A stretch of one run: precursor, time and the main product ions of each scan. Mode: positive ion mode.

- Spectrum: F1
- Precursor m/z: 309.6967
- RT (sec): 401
Ion m/z & Relative \\
185.087 & 120 \\
205.006 & 62 \\
219.049 & 421 \\
220.070 & 54 \\
221.063 & 101 \\
227.084 & 29 \\
249.037 & 130 \\
250.077 & 22 \\
251.038 & 53 \\
255.073 & 21 \\
263.068 & 999 \\
264.079 & 201 \\
265.059 & 271 \\
273.095 & 83 \\
291.037 & 411 \\
292.026 & 67 \\
293.024 & 110 \\

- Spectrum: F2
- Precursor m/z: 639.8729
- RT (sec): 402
Ion m/z & Relative \\
331.043 & 999 \\
332.053 & 138 \\
333.010 & 195 \\

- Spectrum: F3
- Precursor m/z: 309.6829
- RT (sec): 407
Ion m/z & Relative \\
185.128 & 136 \\
205.034 & 56 \\
207.071 & 28 \\
219.063 & 480 \\
220.075 & 76 \\
221.082 & 117 \\
227.084 & 29 \\
249.062 & 135 \\
251.032 & 45 \\
263.078 & 999 \\
264.062 & 153 \\
265.056 & 264 \\
273.047 & 91 \\
291.043 & 420 \\
292.086 & 55 \\
293.052 & 96 \\

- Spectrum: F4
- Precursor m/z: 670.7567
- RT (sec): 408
Ion m/z & Relative \\
254.057 & 47 \\
255.071 & 40 \\
333.102 & 58 \\
359.111 & 57 \\
361.007 & 227 \\
591.021 & 92 \\
594.861 & 80 \\
626.029 & 41 \\
626.977 & 999 \\
627.636 & 36 \\
627.999 & 367 \\
628.929 & 691 \\
634.042 & 40 \\
636.048 & 41 \\
651.481 & 38 \\
651.939 & 247 \\
653.015 & 101 \\
653.937 & 128 \\

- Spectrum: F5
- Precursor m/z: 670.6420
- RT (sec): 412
Ion m/z & Relative \\
254.081 & 124 \\
332.182 & 116 \\
358.991 & 165 \\
360.990 & 290 \\
596.792 & 158 \\
607.020 & 170 \\
609.011 & 99 \\
624.639 & 117 \\
626.946 & 999 \\
627.959 & 396 \\
628.959 & 896 \\
633.919 & 116 \\
651.087 & 122 \\
651.455 & 105 \\
651.923 & 168 \\
652.215 & 120 \\
653.070 & 133 \\
653.998 & 225 \\

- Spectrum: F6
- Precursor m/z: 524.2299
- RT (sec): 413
Ion m/z & Relative \\
380.980 & 80 \\
381.946 & 999 \\
382.915 & 166 \\
383.872 & 503 \\
417.986 & 103 \\
425.083 & 134 \\
462.004 & 102 \\
480.938 & 408 \\
481.943 & 186 \\
482.962 & 195 \\
488.174 & 78 \\
504.372 & 89 \\
505.208 & 158 \\
505.987 & 136 \\
506.282 & 137 \\
507.059 & 78 \\
507.262 & 92 \\
508.103 & 77 \\

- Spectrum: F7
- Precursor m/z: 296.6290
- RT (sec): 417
Ion m/z & Relative \\
109.116 & 26 \\
135.108 & 46 \\
179.174 & 36 \\
183.102 & 108 \\
185.092 & 30 \\
195.221 & 51 \\
201.197 & 25 \\
243.200 & 96 \\
245.199 & 29 \\
251.128 & 26 \\
259.079 & 25 \\
261.204 & 168 \\
262.220 & 52 \\
277.115 & 82 \\
277.280 & 58 \\
278.225 & 184 \\
279.213 & 999 \\
280.211 & 321 \\

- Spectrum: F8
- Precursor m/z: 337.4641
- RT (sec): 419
Ion m/z & Relative \\
153.147 & 109 \\
218.993 & 119 \\
232.058 & 161 \\
246.983 & 171 \\
248.993 & 199 \\
267.105 & 206 \\
272.966 & 179 \\
275.071 & 437 \\
278.956 & 123 \\
291.166 & 266 \\
293.012 & 999 \\
293.836 & 117 \\
302.086 & 152 \\
303.114 & 148 \\
318.225 & 162 \\
319.162 & 285 \\
320.233 & 107 \\
321.124 & 163 \\

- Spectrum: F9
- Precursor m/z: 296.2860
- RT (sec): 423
Ion m/z & Relative \\
121.070 & 22 \\
135.131 & 61 \\
141.003 & 22 \\
151.146 & 26 \\
161.146 & 21 \\
170.114 & 25 \\
177.133 & 40 \\
183.075 & 24 \\
191.114 & 21 \\
233.199 & 31 \\
243.186 & 131 \\
261.211 & 244 \\
276.223 & 22 \\
277.182 & 64 \\
278.237 & 111 \\
279.202 & 999 \\
280.190 & 97 \\

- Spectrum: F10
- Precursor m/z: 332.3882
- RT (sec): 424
Ion m/z & Relative \\
156.194 & 21 \\
172.135 & 146 \\
186.171 & 64 \\
202.171 & 33 \\
243.218 & 31 \\
261.229 & 64 \\
278.241 & 128 \\
279.225 & 154 \\
280.243 & 28 \\
296.227 & 999 \\
297.190 & 114 \\
313.263 & 22 \\
314.253 & 211 \\
315.084 & 21 \\

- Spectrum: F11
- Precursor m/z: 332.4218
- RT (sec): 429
Ion m/z & Relative \\
158.137 & 44 \\
172.112 & 90 \\
186.119 & 67 \\
202.191 & 43 \\
243.165 & 36 \\
261.210 & 55 \\
278.223 & 148 \\
279.205 & 207 \\
295.207 & 47 \\
296.269 & 999 \\
297.237 & 129 \\
313.088 & 37 \\
314.204 & 257 \\

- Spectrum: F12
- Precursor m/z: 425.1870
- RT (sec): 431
Ion m/z & Relative \\
249.188 & 105 \\
252.120 & 85 \\
267.069 & 86 \\
277.141 & 105 \\
279.204 & 89 \\
293.153 & 131 \\
319.192 & 88 \\
323.271 & 101 \\
349.097 & 159 \\
363.202 & 89 \\
379.277 & 119 \\
380.171 & 132 \\
387.259 & 88 \\
389.219 & 377 \\
405.208 & 285 \\
406.198 & 321 \\
407.265 & 999 \\
408.266 & 335 \\

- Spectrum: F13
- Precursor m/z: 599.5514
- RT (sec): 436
Ion m/z & Relative \\
255.103 & 213 \\
256.128 & 31 \\
283.105 & 45 \\
301.096 & 999 \\
302.083 & 106 \\
581.069 & 88 \\
582.060 & 48 \\
583.117 & 20 \\

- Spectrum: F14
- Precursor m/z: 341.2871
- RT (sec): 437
Ion m/z & Relative \\
119.088 & 21 \\
120.129 & 32 \\
133.124 & 39 \\
145.054 & 41 \\
156.084 & 24 \\
161.044 & 53 \\
163.045 & 999 \\
164.019 & 90 \\
175.101 & 46 \\
176.009 & 235 \\
176.984 & 35 \\
295.123 & 24 \\
322.173 & 42 \\
322.980 & 31 \\
323.199 & 37 \\
324.118 & 118 \\

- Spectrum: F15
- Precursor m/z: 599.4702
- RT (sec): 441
Ion m/z & Relative \\
197.053 & 39 \\
226.052 & 33 \\
255.136 & 245 \\
301.126 & 999 \\
302.108 & 181 \\
432.257 & 32 \\
533.176 & 56 \\
535.056 & 41 \\
538.076 & 46 \\
554.060 & 75 \\
563.104 & 33 \\
569.201 & 33 \\
580.111 & 141 \\
580.847 & 32 \\
581.144 & 155 \\
582.253 & 135 \\
583.009 & 77 \\
583.316 & 63 \\

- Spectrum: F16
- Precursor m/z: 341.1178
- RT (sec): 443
Ion m/z & Relative \\
133.127 & 118 \\
148.966 & 290 \\
161.183 & 85 \\
163.055 & 999 \\
176.036 & 88 \\
176.999 & 236 \\
231.084 & 87 \\
244.803 & 93 \\
249.950 & 539 \\
261.236 & 98 \\
268.046 & 105 \\
279.989 & 98 \\
294.960 & 110 \\
305.170 & 95 \\
321.215 & 199 \\
321.755 & 95 \\
322.228 & 258 \\
324.101 & 155 \\

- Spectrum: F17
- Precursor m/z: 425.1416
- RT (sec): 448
Ion m/z & Relative \\
181.143 & 172 \\
265.149 & 129 \\
307.193 & 169 \\
311.154 & 178 \\
313.163 & 149 \\
348.288 & 120 \\
353.174 & 148 \\
363.233 & 141 \\
365.141 & 135 \\
381.261 & 160 \\
387.161 & 164 \\
389.191 & 345 \\
395.247 & 128 \\
405.238 & 899 \\
406.272 & 478 \\
407.237 & 999 \\
408.206 & 335 \\
423.185 & 131 \\

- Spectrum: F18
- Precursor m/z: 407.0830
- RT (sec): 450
Ion m/z & Relative \\
221.145 & 172 \\
223.070 & 201 \\
265.163 & 189 \\
279.150 & 205 \\
293.202 & 207 \\
317.162 & 178 \\
335.107 & 157 \\
337.177 & 156 \\
345.208 & 196 \\
362.203 & 202 \\
363.255 & 207 \\
364.183 & 170 \\
378.307 & 154 \\
379.328 & 493 \\
380.314 & 161 \\
387.236 & 723 \\
389.259 & 999 \\
390.269 & 215 \\

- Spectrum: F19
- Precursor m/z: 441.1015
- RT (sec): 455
Ion m/z & Relative \\
195.032 & 91 \\
211.093 & 76 \\
251.113 & 104 \\
281.249 & 84 \\
283.123 & 105 \\
307.226 & 84 \\
311.213 & 73 \\
317.154 & 93 \\
335.127 & 80 \\
377.159 & 78 \\
387.305 & 83 \\
405.236 & 520 \\
406.194 & 124 \\
421.210 & 537 \\
422.235 & 199 \\
423.225 & 999 \\
424.207 & 272 \\
432.112 & 73 \\

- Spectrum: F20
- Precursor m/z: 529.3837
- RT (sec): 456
Ion m/z & Relative \\
293.137 & 470 \\
294.131 & 164 \\
314.116 & 178 \\
342.265 & 652 \\
458.110 & 476 \\
465.134 & 183 \\
468.155 & 190 \\
482.001 & 222 \\
482.316 & 999 \\
483.159 & 578 \\
484.103 & 172 \\
487.966 & 208 \\
510.246 & 822 \\
510.986 & 186 \\
511.378 & 791 \\
512.218 & 528 \\
512.380 & 212 \\
513.336 & 446 \\

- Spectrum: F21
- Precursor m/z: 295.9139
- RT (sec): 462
Ion m/z & Relative \\
127.133 & 39 \\
135.170 & 88 \\
163.109 & 33 \\
165.165 & 53 \\
169.128 & 32 \\
170.147 & 47 \\
179.114 & 46 \\
195.116 & 37 \\
233.227 & 73 \\
241.227 & 38 \\
243.182 & 92 \\
259.190 & 101 \\
261.231 & 189 \\
276.216 & 73 \\
277.171 & 999 \\
278.215 & 240 \\
279.225 & 782 \\
280.294 & 44 \\

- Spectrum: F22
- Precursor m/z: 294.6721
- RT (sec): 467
Ion m/z & Relative \\
133.177 & 35 \\
161.057 & 53 \\
175.078 & 38 \\
179.142 & 144 \\
193.183 & 42 \\
210.221 & 51 \\
231.153 & 55 \\
239.135 & 48 \\
241.136 & 51 \\
249.105 & 40 \\
257.109 & 46 \\
259.222 & 159 \\
263.041 & 34 \\
275.194 & 111 \\
276.247 & 186 \\
277.178 & 999 \\
278.196 & 183 \\
279.054 & 32 \\

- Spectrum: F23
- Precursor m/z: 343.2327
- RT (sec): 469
Ion m/z & Relative \\
133.132 & 89 \\
170.044 & 134 \\
214.256 & 95 \\
224.111 & 95 \\
225.062 & 123 \\
227.037 & 97 \\
240.236 & 999 \\
242.275 & 274 \\
244.982 & 122 \\
280.090 & 165 \\
297.294 & 109 \\
307.285 & 214 \\
308.168 & 89 \\
324.206 & 374 \\
324.352 & 91 \\
325.088 & 146 \\
326.062 & 167 \\
341.253 & 89 \\

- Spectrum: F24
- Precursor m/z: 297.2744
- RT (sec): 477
Ion m/z & Relative \\
135.137 & 43 \\
151.073 & 31 \\
179.188 & 38 \\
183.130 & 682 \\
184.080 & 66 \\
185.104 & 788 \\
186.090 & 73 \\
233.202 & 52 \\
243.200 & 110 \\
245.170 & 43 \\
261.237 & 212 \\
262.178 & 41 \\
263.234 & 50 \\
267.219 & 49 \\
277.186 & 97 \\
278.213 & 132 \\
279.221 & 999 \\
280.190 & 107 \\

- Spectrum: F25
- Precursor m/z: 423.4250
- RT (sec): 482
Ion m/z & Relative \\
200.240 & 131 \\
273.111 & 104 \\
277.170 & 265 \\
285.162 & 120 \\
294.209 & 120 \\
295.093 & 505 \\
311.147 & 105 \\
336.773 & 218 \\
339.178 & 130 \\
351.145 & 337 \\
369.115 & 999 \\
376.178 & 144 \\
379.266 & 427 \\
381.171 & 143 \\
405.142 & 190 \\
405.476 & 165 \\
406.191 & 351 \\
407.293 & 126 \\

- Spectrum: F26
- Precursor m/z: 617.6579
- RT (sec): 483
Ion m/z & Relative \\
206.123 & 53 \\
219.051 & 81 \\
248.057 & 47 \\
249.103 & 95 \\
263.074 & 340 \\
265.086 & 72 \\
291.061 & 724 \\
292.069 & 99 \\
293.057 & 168 \\
309.075 & 999 \\
310.054 & 105 \\
311.058 & 190 \\
571.077 & 165 \\
572.146 & 53 \\
573.073 & 103 \\
599.076 & 627 \\
600.085 & 240 \\
601.069 & 408 \\

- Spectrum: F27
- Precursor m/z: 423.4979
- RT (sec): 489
Ion m/z & Relative \\
261.224 & 198 \\
277.170 & 234 \\
283.087 & 201 \\
295.171 & 263 \\
335.203 & 211 \\
337.202 & 327 \\
338.318 & 330 \\
350.993 & 304 \\
359.196 & 277 \\
361.073 & 265 \\
365.148 & 282 \\
387.199 & 193 \\
389.199 & 232 \\
404.240 & 525 \\
404.958 & 311 \\
405.277 & 999 \\
406.158 & 462 \\
407.225 & 723 \\

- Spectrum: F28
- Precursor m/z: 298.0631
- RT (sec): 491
Ion m/z & Relative \\
135.122 & 122 \\
147.153 & 79 \\
149.146 & 144 \\
163.188 & 77 \\
170.132 & 104 \\
175.137 & 93 \\
179.220 & 107 \\
193.135 & 94 \\
207.048 & 72 \\
243.201 & 133 \\
245.204 & 502 \\
261.179 & 225 \\
263.216 & 802 \\
264.261 & 146 \\
278.167 & 120 \\
279.190 & 999 \\
280.247 & 512 \\
281.197 & 234 \\

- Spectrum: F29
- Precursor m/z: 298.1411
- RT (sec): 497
Ion m/z & Relative \\
139.108 & 136 \\
153.147 & 107 \\
161.074 & 81 \\
165.174 & 136 \\
179.117 & 156 \\
189.209 & 80 \\
193.133 & 187 \\
207.160 & 84 \\
221.216 & 102 \\
243.227 & 107 \\
245.228 & 840 \\
246.225 & 180 \\
261.226 & 95 \\
263.218 & 999 \\
264.194 & 167 \\
279.182 & 605 \\
280.223 & 431 \\
281.203 & 426 \\

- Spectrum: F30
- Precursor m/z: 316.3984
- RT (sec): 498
Ion m/z & Relative \\
245.285 & 33 \\
263.221 & 63 \\
280.290 & 152 \\
281.246 & 42 \\
296.300 & 32 \\
297.276 & 20 \\
298.271 & 999 \\
299.210 & 151 \\

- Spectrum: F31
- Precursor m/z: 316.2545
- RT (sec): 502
Ion m/z & Relative \\
245.233 & 39 \\
263.216 & 43 \\
279.144 & 25 \\
280.216 & 194 \\
296.235 & 136 \\
297.234 & 74 \\
298.252 & 999 \\
298.797 & 28 \\
299.260 & 54 \\

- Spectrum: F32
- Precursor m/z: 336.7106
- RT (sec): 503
Ion m/z & Relative \\
127.138 & 133 \\
131.143 & 142 \\
151.088 & 385 \\
180.164 & 397 \\
194.187 & 999 \\
195.067 & 172 \\
208.182 & 976 \\
217.084 & 128 \\
235.957 & 475 \\
252.053 & 129 \\
272.182 & 157 \\
289.008 & 191 \\
293.113 & 222 \\
293.812 & 229 \\
303.169 & 165 \\
317.284 & 545 \\
318.164 & 676 \\
319.145 & 330 \\

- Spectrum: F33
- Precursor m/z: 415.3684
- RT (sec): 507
Ion m/z & Relative \\
115.070 & 28 \\
119.121 & 999 \\
120.126 & 131 \\
127.043 & 56 \\
133.121 & 206 \\
145.050 & 33 \\
187.038 & 41 \\
232.841 & 22 \\
247.071 & 42 \\
259.043 & 69 \\
260.072 & 30 \\
277.061 & 179 \\
278.000 & 24 \\
279.157 & 84 \\
295.047 & 517 \\
296.040 & 74 \\
397.133 & 197 \\
398.182 & 46 \\

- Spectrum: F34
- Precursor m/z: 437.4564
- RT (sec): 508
Ion m/z & Relative \\
144.990 & 97 \\
159.049 & 90 \\
195.147 & 83 \\
234.991 & 64 \\
277.085 & 70 \\
303.091 & 999 \\
304.124 & 74 \\
304.959 & 64 \\
335.209 & 59 \\
357.087 & 54 \\
389.959 & 120 \\
393.119 & 128 \\
407.120 & 60 \\
408.248 & 67 \\
408.874 & 58 \\
418.377 & 134 \\
419.221 & 100 \\
421.254 & 148 \\

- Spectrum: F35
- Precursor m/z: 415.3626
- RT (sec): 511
Ion m/z & Relative \\
119.122 & 999 \\
120.143 & 74 \\
127.070 & 84 \\
133.105 & 117 \\
145.071 & 22 \\
227.044 & 34 \\
229.936 & 22 \\
247.064 & 49 \\
251.000 & 24 \\
259.006 & 55 \\
277.094 & 115 \\
279.090 & 52 \\
295.095 & 272 \\
296.179 & 44 \\
368.108 & 22 \\
395.388 & 25 \\
397.199 & 151 \\
398.195 & 86 \\

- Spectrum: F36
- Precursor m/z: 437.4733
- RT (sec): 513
Ion m/z & Relative \\
243.113 & 144 \\
251.148 & 77 \\
280.231 & 90 \\
291.079 & 85 \\
293.159 & 172 \\
303.079 & 999 \\
304.153 & 246 \\
335.176 & 73 \\
351.022 & 75 \\
361.137 & 118 \\
377.205 & 75 \\
407.187 & 111 \\
416.057 & 79 \\
418.297 & 203 \\
419.297 & 168 \\
420.307 & 85 \\
420.966 & 83 \\
421.286 & 222 \\

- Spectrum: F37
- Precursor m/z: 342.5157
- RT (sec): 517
Ion m/z & Relative \\
109.133 & 22 \\
184.196 & 312 \\
185.201 & 56 \\
186.225 & 862 \\
187.201 & 229 \\
200.207 & 288 \\
201.200 & 66 \\
202.248 & 182 \\
240.237 & 54 \\
279.152 & 20 \\
288.117 & 31 \\
296.276 & 23 \\
306.009 & 22 \\
322.249 & 57 \\
323.214 & 120 \\
325.155 & 46 \\
326.147 & 27 \\
340.331 & 999 \\

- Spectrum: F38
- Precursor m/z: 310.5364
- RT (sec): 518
Ion m/z & Relative \\
145.161 & 27 \\
153.090 & 22 \\
163.098 & 79 \\
165.105 & 49 \\
170.170 & 143 \\
180.153 & 62 \\
247.175 & 33 \\
257.194 & 63 \\
263.041 & 38 \\
265.138 & 30 \\
273.080 & 22 \\
274.187 & 92 \\
275.155 & 313 \\
276.221 & 27 \\
291.161 & 238 \\
292.192 & 999 \\
293.188 & 503 \\
294.187 & 65 \\

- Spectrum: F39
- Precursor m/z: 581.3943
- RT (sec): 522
Ion m/z & Relative \\
255.158 & 208 \\
303.161 & 31 \\
304.129 & 48 \\
305.115 & 813 \\
306.135 & 105 \\
307.079 & 47 \\
349.096 & 147 \\
350.034 & 48 \\
375.168 & 999 \\
376.159 & 221 \\
377.219 & 68 \\
397.177 & 32 \\
424.166 & 35 \\
425.137 & 519 \\
426.114 & 64 \\
536.227 & 44 \\
557.262 & 32 \\
563.096 & 48 \\

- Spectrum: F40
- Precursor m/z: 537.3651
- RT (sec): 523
Ion m/z & Relative \\
255.197 & 38 \\
260.039 & 32 \\
261.096 & 647 \\
262.101 & 83 \\
263.072 & 31 \\
305.195 & 136 \\
331.126 & 999 \\
332.117 & 172 \\
333.106 & 42 \\
349.118 & 207 \\
350.094 & 71 \\
380.176 & 32 \\
381.139 & 294 \\
518.270 & 39 \\
518.987 & 42 \\
519.241 & 54 \\
520.265 & 43 \\
521.299 & 42 \\

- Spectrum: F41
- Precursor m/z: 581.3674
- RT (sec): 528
Ion m/z & Relative \\
255.087 & 86 \\
299.160 & 93 \\
305.143 & 585 \\
306.098 & 145 \\
349.111 & 147 \\
351.175 & 110 \\
375.118 & 999 \\
376.133 & 204 \\
382.204 & 71 \\
425.165 & 248 \\
427.125 & 59 \\
491.157 & 70 \\
519.137 & 92 \\
523.279 & 53 \\
562.136 & 56 \\
562.462 & 77 \\
563.122 & 101 \\
563.431 & 112 \\

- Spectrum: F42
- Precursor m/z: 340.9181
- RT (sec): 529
Ion m/z & Relative \\
133.116 & 40 \\
137.167 & 59 \\
186.236 & 999 \\
193.016 & 44 \\
198.182 & 53 \\
200.151 & 902 \\
201.243 & 204 \\
238.145 & 40 \\
277.044 & 63 \\
293.978 & 79 \\
295.942 & 49 \\
319.179 & 79 \\
320.876 & 39 \\
321.228 & 219 \\
322.262 & 142 \\
322.835 & 54 \\
323.267 & 182 \\
324.223 & 42 \\

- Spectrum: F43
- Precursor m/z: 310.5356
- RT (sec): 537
Ion m/z & Relative \\
126.115 & 41 \\
156.132 & 63 \\
166.072 & 89 \\
194.128 & 37 \\
205.014 & 51 \\
208.061 & 42 \\
222.066 & 55 \\
223.902 & 57 \\
243.272 & 39 \\
263.010 & 118 \\
273.103 & 85 \\
274.227 & 150 \\
275.133 & 567 \\
276.299 & 43 \\
291.165 & 436 \\
292.197 & 999 \\
293.216 & 426 \\
293.700 & 39 \\

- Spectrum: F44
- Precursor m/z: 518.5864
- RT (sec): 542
Ion m/z & Relative \\
184.012 & 217 \\
500.263 & 999 \\
501.255 & 293 \\
502.283 & 38 \\

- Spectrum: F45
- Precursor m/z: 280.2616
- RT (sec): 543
Ion m/z & Relative \\
119.145 & 41 \\
137.170 & 44 \\
147.137 & 61 \\
149.168 & 109 \\
151.168 & 31 \\
161.171 & 93 \\
163.156 & 75 \\
165.180 & 74 \\
175.190 & 79 \\
179.138 & 73 \\
184.164 & 42 \\
189.189 & 70 \\
217.156 & 39 \\
245.214 & 784 \\
246.233 & 128 \\
261.211 & 39 \\
263.225 & 999 \\
264.192 & 101 \\

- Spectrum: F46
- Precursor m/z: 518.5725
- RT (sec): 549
Ion m/z & Relative \\
184.057 & 199 \\
253.101 & 44 \\
318.292 & 30 \\
349.190 & 21 \\
361.166 & 24 \\
388.281 & 38 \\
419.166 & 32 \\
454.203 & 41 \\
454.392 & 24 \\
455.383 & 32 \\
471.033 & 36 \\
474.076 & 24 \\
483.229 & 21 \\
499.325 & 56 \\
500.292 & 999 \\
501.309 & 302 \\
502.277 & 41 \\
503.205 & 34 \\

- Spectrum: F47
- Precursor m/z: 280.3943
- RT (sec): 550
Ion m/z & Relative \\
133.171 & 63 \\
135.171 & 76 \\
147.139 & 58 \\
149.189 & 70 \\
151.145 & 34 \\
161.114 & 56 \\
163.213 & 71 \\
165.172 & 102 \\
175.152 & 97 \\
179.172 & 86 \\
189.153 & 65 \\
203.177 & 38 \\
221.257 & 37 \\
245.231 & 914 \\
246.252 & 152 \\
262.205 & 25 \\
263.224 & 999 \\
264.216 & 143 \\

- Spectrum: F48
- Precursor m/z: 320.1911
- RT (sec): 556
Ion m/z & Relative \\
153.022 & 162 \\
177.022 & 178 \\
189.147 & 231 \\
191.197 & 183 \\
219.005 & 160 \\
232.241 & 166 \\
253.942 & 204 \\
274.014 & 198 \\
275.200 & 255 \\
291.991 & 215 \\
295.773 & 311 \\
298.742 & 195 \\
300.277 & 496 \\
301.200 & 999 \\
302.249 & 696 \\
303.066 & 334 \\
303.312 & 170 \\
318.247 & 507 \\

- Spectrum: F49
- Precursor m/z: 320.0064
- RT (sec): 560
Ion m/z & Relative \\
134.178 & 155 \\
137.141 & 135 \\
198.990 & 123 \\
211.178 & 204 \\
219.992 & 128 \\
221.866 & 145 \\
258.272 & 121 \\
261.147 & 509 \\
272.305 & 126 \\
275.147 & 127 \\
283.141 & 156 \\
285.053 & 187 \\
290.034 & 130 \\
297.803 & 306 \\
298.742 & 135 \\
301.098 & 269 \\
302.270 & 999 \\
318.349 & 229 \\

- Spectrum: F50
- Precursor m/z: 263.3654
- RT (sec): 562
Ion m/z & Relative \\
105.127 & 35 \\
107.119 & 45 \\
109.130 & 76 \\
119.085 & 63 \\
123.165 & 74 \\
137.015 & 52 \\
147.144 & 34 \\
149.139 & 89 \\
151.177 & 65 \\
161.157 & 157 \\
163.111 & 102 \\
165.203 & 49 \\
175.186 & 109 \\
179.045 & 58 \\
189.159 & 68 \\
217.127 & 51 \\
245.207 & 999 \\
246.192 & 54 \\

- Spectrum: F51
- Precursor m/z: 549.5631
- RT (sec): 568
Ion m/z & Relative \\
299.167 & 28 \\
343.207 & 999 \\
344.222 & 182 \\
392.159 & 83 \\
393.171 & 836 \\
394.142 & 122 \\
395.149 & 43 \\
486.218 & 64 \\
488.169 & 43 \\

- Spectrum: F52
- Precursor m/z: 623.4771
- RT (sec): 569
Ion m/z & Relative \\
318.152 & 114 \\
369.122 & 212 \\
423.200 & 999 \\
424.225 & 241 \\
441.183 & 177 \\
477.178 & 358 \\
478.184 & 93 \\
479.193 & 92 \\
495.191 & 559 \\
503.209 & 94 \\
551.110 & 340 \\
553.026 & 109 \\
569.109 & 325 \\
570.239 & 163 \\
603.957 & 122 \\
604.952 & 136 \\
606.235 & 157 \\
607.352 & 89 \\

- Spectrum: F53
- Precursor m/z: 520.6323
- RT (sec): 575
Ion m/z & Relative \\
184.025 & 277 \\
185.003 & 21 \\
502.297 & 999 \\
503.294 & 279 \\
504.303 & 60 \\

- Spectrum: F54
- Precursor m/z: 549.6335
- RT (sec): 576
Ion m/z & Relative \\
271.109 & 44 \\
343.184 & 999 \\
344.304 & 97 \\
392.102 & 143 \\
393.185 & 683 \\
394.146 & 165 \\
395.192 & 66 \\
449.118 & 177 \\
450.086 & 82 \\
461.153 & 114 \\
486.254 & 456 \\
487.222 & 138 \\
488.186 & 101 \\
505.091 & 119 \\
529.907 & 67 \\
530.363 & 94 \\
531.211 & 72 \\
533.134 & 488 \\

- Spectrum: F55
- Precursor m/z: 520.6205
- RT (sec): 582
Ion m/z & Relative \\
184.093 & 248 \\
313.022 & 25 \\
319.272 & 23 \\
357.205 & 21 \\
365.393 & 27 \\
457.095 & 27 \\
467.109 & 23 \\
474.225 & 22 \\
497.572 & 26 \\
501.288 & 74 \\
502.297 & 999 \\
503.232 & 353 \\
504.246 & 52 \\

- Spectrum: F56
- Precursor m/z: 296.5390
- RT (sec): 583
Ion m/z & Relative \\
123.156 & 31 \\
135.129 & 41 \\
141.104 & 35 \\
151.118 & 21 \\
170.185 & 39 \\
181.141 & 24 \\
191.186 & 25 \\
195.169 & 22 \\
233.286 & 30 \\
243.209 & 138 \\
261.188 & 223 \\
262.186 & 78 \\
278.235 & 31 \\
279.217 & 999 \\
280.194 & 232 \\

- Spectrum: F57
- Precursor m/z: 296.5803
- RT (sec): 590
Ion m/z & Relative \\
121.160 & 50 \\
135.161 & 89 \\
139.112 & 38 \\
149.178 & 72 \\
151.151 & 48 \\
156.146 & 49 \\
163.175 & 60 \\
177.150 & 50 \\
233.237 & 477 \\
234.262 & 82 \\
243.219 & 334 \\
244.252 & 60 \\
261.210 & 453 \\
262.208 & 78 \\
277.214 & 55 \\
278.255 & 90 \\
279.225 & 999 \\
280.231 & 151 \\

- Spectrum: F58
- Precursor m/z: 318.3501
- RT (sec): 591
Ion m/z & Relative \\
106.074 & 61 \\
216.887 & 40 \\
231.053 & 41 \\
231.991 & 80 \\
239.241 & 50 \\
239.876 & 74 \\
252.116 & 42 \\
255.240 & 38 \\
256.201 & 68 \\
270.091 & 129 \\
272.181 & 52 \\
277.711 & 59 \\
280.325 & 222 \\
282.201 & 45 \\
298.259 & 999 \\
299.175 & 173 \\
300.283 & 41 \\
316.239 & 133 \\

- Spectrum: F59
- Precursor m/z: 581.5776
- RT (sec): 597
Ion m/z & Relative \\
199.126 & 263 \\
243.102 & 293 \\
259.071 & 89 \\
271.137 & 219 \\
274.075 & 89 \\
287.097 & 307 \\
303.111 & 110 \\
315.128 & 158 \\
331.139 & 550 \\
332.147 & 137 \\
347.111 & 216 \\
375.115 & 124 \\
469.223 & 999 \\
470.231 & 283 \\
471.157 & 92 \\
509.255 & 355 \\
510.368 & 137 \\
562.275 & 160 \\

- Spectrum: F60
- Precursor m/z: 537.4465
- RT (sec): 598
Ion m/z & Relative \\
199.067 & 451 \\
271.220 & 237 \\
287.093 & 331 \\
296.324 & 84 \\
303.056 & 186 \\
306.981 & 83 \\
331.129 & 212 \\
361.204 & 87 \\
425.222 & 999 \\
426.188 & 299 \\
465.280 & 238 \\
466.160 & 91 \\
477.147 & 104 \\
477.772 & 81 \\
478.241 & 95 \\
494.114 & 82 \\
518.406 & 123 \\
520.264 & 88 \\

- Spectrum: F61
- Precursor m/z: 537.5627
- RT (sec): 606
Ion m/z & Relative \\
199.063 & 106 \\
287.178 & 416 \\
331.186 & 113 \\
403.003 & 142 \\
425.149 & 999 \\
449.127 & 122 \\
465.201 & 201 \\
477.326 & 140 \\
495.214 & 136 \\
503.284 & 156 \\
506.299 & 103 \\
518.246 & 234 \\
519.367 & 276 \\
520.114 & 150 \\
520.380 & 136 \\
521.289 & 225 \\
528.993 & 138 \\
529.633 & 115 \\

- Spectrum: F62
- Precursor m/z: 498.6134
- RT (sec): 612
Ion m/z & Relative \\
236.149 & 118 \\
480.358 & 999 \\
481.302 & 318 \\
482.346 & 64 \\

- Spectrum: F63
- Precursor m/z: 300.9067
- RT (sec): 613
Ion m/z & Relative \\
133.178 & 116 \\
158.079 & 176 \\
162.209 & 111 \\
170.904 & 224 \\
175.025 & 187 \\
197.177 & 201 \\
198.168 & 130 \\
202.898 & 123 \\
229.053 & 134 \\
245.054 & 999 \\
246.249 & 422 \\
258.253 & 241 \\
259.033 & 179 \\
264.234 & 818 \\
265.263 & 138 \\
282.173 & 752 \\
283.140 & 332 \\
284.178 & 220 \\

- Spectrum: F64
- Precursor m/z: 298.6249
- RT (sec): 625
Ion m/z & Relative \\
122.147 & 92 \\
133.105 & 94 \\
141.181 & 78 \\
155.060 & 85 \\
167.116 & 106 \\
170.202 & 263 \\
189.042 & 83 \\
195.037 & 110 \\
198.174 & 102 \\
215.022 & 83 \\
243.276 & 80 \\
245.196 & 125 \\
261.229 & 311 \\
263.153 & 162 \\
270.233 & 145 \\
278.205 & 97 \\
279.230 & 999 \\
280.113 & 160 \\

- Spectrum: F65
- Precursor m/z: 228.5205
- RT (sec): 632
Ion m/z & Relative \\
114.115 & 454 \\
116.070 & 999 \\
130.082 & 501 \\
145.178 & 226 \\
149.052 & 72 \\
172.208 & 207 \\
183.083 & 386 \\
191.178 & 226 \\
200.240 & 379 \\
209.174 & 30 \\
212.991 & 581 \\

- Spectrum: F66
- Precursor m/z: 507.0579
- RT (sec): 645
Ion m/z & Relative \\
171.091 & 53 \\
193.032 & 66 \\
227.053 & 46 \\
243.160 & 175 \\
299.180 & 584 \\
300.143 & 83 \\
348.191 & 78 \\
349.129 & 999 \\
350.162 & 120 \\
351.079 & 95 \\
381.171 & 537 \\
382.150 & 80 \\
421.228 & 168 \\
422.177 & 69 \\
462.244 & 47 \\
487.258 & 47 \\
488.290 & 47 \\
489.169 & 70 \\

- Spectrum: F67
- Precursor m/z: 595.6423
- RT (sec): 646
Ion m/z & Relative \\
331.133 & 459 \\
347.168 & 266 \\
467.306 & 191 \\
469.198 & 999 \\
470.197 & 348 \\
485.363 & 181 \\
509.233 & 848 \\
537.198 & 203 \\
551.283 & 206 \\
558.017 & 181 \\
567.247 & 183 \\
576.371 & 547 \\
577.042 & 211 \\
577.296 & 477 \\
578.159 & 273 \\
578.436 & 182 \\
579.247 & 320 \\
586.950 & 192 \\

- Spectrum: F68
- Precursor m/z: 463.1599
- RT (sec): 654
Ion m/z & Relative \\
156.134 & 41 \\
255.085 & 56 \\
305.181 & 102 \\
307.312 & 999 \\
308.289 & 194 \\
309.254 & 27 \\
337.125 & 96 \\
338.116 & 24 \\
377.272 & 25 \\
428.240 & 74 \\
429.233 & 58 \\
443.336 & 63 \\
444.285 & 42 \\

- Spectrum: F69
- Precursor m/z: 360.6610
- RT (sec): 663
Ion m/z & Relative \\
259.156 & 23 \\
262.016 & 40 \\
268.310 & 999 \\
269.294 & 204 \\
341.331 & 34 \\

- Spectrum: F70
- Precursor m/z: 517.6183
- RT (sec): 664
Ion m/z & Relative \\
250.990 & 427 \\
316.025 & 477 \\
362.090 & 616 \\
406.042 & 960 \\
408.737 & 572 \\
410.303 & 782 \\
420.272 & 430 \\
425.131 & 531 \\
455.556 & 452 \\
471.317 & 765 \\
477.025 & 656 \\
477.980 & 426 \\
483.230 & 648 \\
498.329 & 719 \\
499.345 & 586 \\
500.886 & 590 \\
501.267 & 999 \\
515.804 & 498 \\

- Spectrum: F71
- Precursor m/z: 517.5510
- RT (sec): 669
Ion m/z & Relative \\
361.960 & 563 \\
369.289 & 288 \\
406.003 & 621 \\
413.101 & 361 \\
414.198 & 327 \\
419.316 & 404 \\
425.958 & 357 \\
429.246 & 300 \\
433.054 & 419 \\
470.201 & 487 \\
480.062 & 346 \\
487.713 & 324 \\
498.397 & 855 \\
498.704 & 278 \\
499.155 & 999 \\
499.382 & 790 \\
500.363 & 561 \\
501.237 & 825 \\

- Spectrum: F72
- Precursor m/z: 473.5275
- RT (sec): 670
Ion m/z & Relative \\
305.132 & 109 \\
311.205 & 96 \\
366.132 & 90 \\
407.995 & 104 \\
411.929 & 90 \\
413.332 & 91 \\
427.123 & 117 \\
429.174 & 100 \\
431.161 & 119 \\
433.114 & 189 \\
447.673 & 141 \\
453.824 & 143 \\
454.305 & 399 \\
454.523 & 100 \\
455.283 & 661 \\
456.354 & 999 \\
457.291 & 453 \\
465.717 & 98 \\

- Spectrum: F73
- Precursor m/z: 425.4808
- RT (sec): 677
Ion m/z & Relative \\
253.139 & 20 \\
254.172 & 62 \\
255.202 & 30 \\
281.093 & 41 \\
282.134 & 26 \\
283.128 & 23 \\
295.158 & 25 \\
309.203 & 21 \\
323.137 & 22 \\
351.195 & 48 \\
363.227 & 35 \\
365.187 & 96 \\
379.272 & 114 \\
380.238 & 36 \\
406.298 & 20 \\
407.263 & 999 \\
408.238 & 260 \\
409.286 & 57 \\

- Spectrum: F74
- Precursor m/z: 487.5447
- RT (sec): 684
Ion m/z & Relative \\
232.960 & 175 \\
255.183 & 262 \\
305.119 & 999 \\
332.222 & 186 \\
375.217 & 185 \\
377.297 & 271 \\
387.041 & 172 \\
427.190 & 255 \\
443.184 & 261 \\
447.109 & 163 \\
453.267 & 306 \\
456.491 & 147 \\
468.297 & 303 \\
469.179 & 201 \\
470.336 & 432 \\
471.306 & 183 \\
477.116 & 163 \\
478.228 & 336 \\

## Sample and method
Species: Fungi
Mass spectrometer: amaZon X
Preparation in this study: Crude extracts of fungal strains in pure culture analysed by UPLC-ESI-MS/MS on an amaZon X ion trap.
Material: crude extract of pure fungal culture
Method: UPLC-ESI-MS/MS, amaZon X
Setting: root endosphere isolate
Dataset: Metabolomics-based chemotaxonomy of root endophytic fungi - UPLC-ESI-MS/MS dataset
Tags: Endophytes, Fungi
